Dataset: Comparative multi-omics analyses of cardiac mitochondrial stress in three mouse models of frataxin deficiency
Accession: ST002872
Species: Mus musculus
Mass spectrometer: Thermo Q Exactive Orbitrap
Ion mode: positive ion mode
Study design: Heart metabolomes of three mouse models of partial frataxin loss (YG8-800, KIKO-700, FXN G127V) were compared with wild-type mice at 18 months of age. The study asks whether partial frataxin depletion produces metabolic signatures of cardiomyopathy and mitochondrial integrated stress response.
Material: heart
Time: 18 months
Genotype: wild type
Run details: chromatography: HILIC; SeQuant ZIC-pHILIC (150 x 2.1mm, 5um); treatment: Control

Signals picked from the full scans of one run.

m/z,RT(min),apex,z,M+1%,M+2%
109.028,12.76,5.0e5,-,-,-
283.018,12.78,1.1e6,1,7,2
203.150,12.80,1.1e6,1,8,-
261.037,12.86,1.4e6,1,6,2
171.149,12.86,1.1e6,-,-,-
83.060,12.91,1.8e6,-,-,-
83.060,12.99,1.4e6,-,-,-
171.149,13.06,9.6e5,-,-,-
283.018,13.32,4.8e5,1,7,-
364.064,13.34,2.5e6,1,11,2
83.060,13.36,2.3e6,-,-,-
179.128,13.36,9.5e5,2,19,-
130.159,13.36,8.6e5,-,-,-
278.063,13.40,1.4e6,1,6,2
261.037,13.40,1.2e6,1,7,2
243.026,13.40,7.2e5,1,7,-
225.015,13.40,7.1e5,1,7,-
127.039,13.40,5.4e5,1,8,-
165.051,13.42,5.6e5,1,4,-
570.998,13.44,8.4e5,1,26,16
508.002,13.46,1.2e7,1,11,3
189.159,13.46,4.3e6,1,9,-
525.029,13.48,5.5e5,-,-,-
357.249,13.52,3.4e6,1,17,2
83.060,13.52,2.3e6,-,-,-
529.985,13.52,6.0e5,-,-,-
132.077,13.57,2.3e7,1,4,-
126.022,13.57,1.7e6,-,-,-
162.112,13.57,1.0e6,1,7,-
171.149,13.57,1.0e6,-,-,-
247.093,13.59,2.6e6,1,11,1
744.082,13.59,1.1e6,1,26,7
422.035,13.61,9.1e5,1,9,3
405.009,13.61,4.8e5,1,11,4
171.149,13.80,9.3e5,-,-,-
171.113,13.82,1.1e6,-,-,-
83.060,13.84,2.0e6,-,-,-
191.139,13.89,1.6e6,1,8,-
104.070,13.89,1.5e6,1,5,-
613.158,13.91,4.7e6,1,25,9
83.060,13.91,2.1e6,-,-,-
635.140,13.91,5.5e5,1,23,11
171.149,13.95,9.4e5,-,-,-
132.077,14.06,3.0e7,1,4,-
126.022,14.06,2.8e6,-,-,-
118.086,14.06,2.5e6,-,-,-
147.076,14.06,1.9e6,-,-,-
162.112,14.06,1.7e6,1,7,-
171.149,14.06,1.0e6,-,-,-
130.050,14.06,9.1e5,-,-,-
148.060,14.06,6.0e5,-,-,-
204.123,14.06,5.9e5,-,-,-
161.128,14.17,7.9e5,-,-,-
189.134,14.19,4.8e5,1,7,-
132.077,14.24,6.5e6,-,-,-
161.128,14.26,1.9e6,-,-,-
667.082,14.26,1.2e6,1,21,7
161.128,14.35,2.4e6,1,8,-
132.077,14.52,1.0e7,-,-,-
171.149,14.52,9.4e5,-,-,-
368.041,14.57,1.6e6,1,10,4
444.031,14.61,1.0e6,1,11,3
171.113,14.61,9.8e5,-,-,-
171.149,14.63,9.5e5,-,-,-
118.086,14.66,2.1e6,-,-,-
338.030,14.66,4.7e5,1,8,3
83.060,14.75,1.4e6,-,-,-
246.181,14.79,8.4e6,1,12,1
171.149,14.81,9.5e5,-,-,-
171.113,14.90,9.5e5,-,-,-
123.055,14.96,2.3e6,-,-,-
215.016,14.99,1.2e6,1,6,1
236.998,15.01,4.2e5,1,8,-
171.113,15.05,1.0e6,-,-,-
114.091,15.29,1.0e6,-,-,-
147.113,15.34,2.1e7,1,7,-
130.086,15.34,4.6e6,1,7,-
358.200,15.34,9.0e5,1,13,4
171.149,15.36,9.3e5,-,-,-
424.101,15.38,5.9e5,1,16,4
464.081,15.40,7.5e5,1,17,3
171.149,15.42,9.5e5,-,-,-
175.119,15.47,4.7e6,-,-,-
118.086,15.51,2.2e6,-,-,-
123.055,15.56,2.1e6,-,-,-
171.149,15.67,9.4e5,-,-,-
130.097,15.69,5.7e5,-,-,-
83.060,15.73,1.8e6,-,-,-
158.092,15.73,5.5e5,1,7,-
118.086,15.75,2.2e6,-,-,-
175.119,15.78,3.3e7,1,6,-
130.097,15.80,9.2e5,1,5,-
127.098,15.80,8.2e5,1,6,-
112.087,15.80,7.0e5,-,-,-
197.101,15.80,6.0e5,1,7,-
176.116,15.80,4.8e5,1,6,-
130.159,15.82,8.4e5,-,-,-
171.149,15.84,9.2e5,-,-,-
114.091,15.86,9.7e5,-,-,-
132.077,16.04,2.6e6,-,-,-
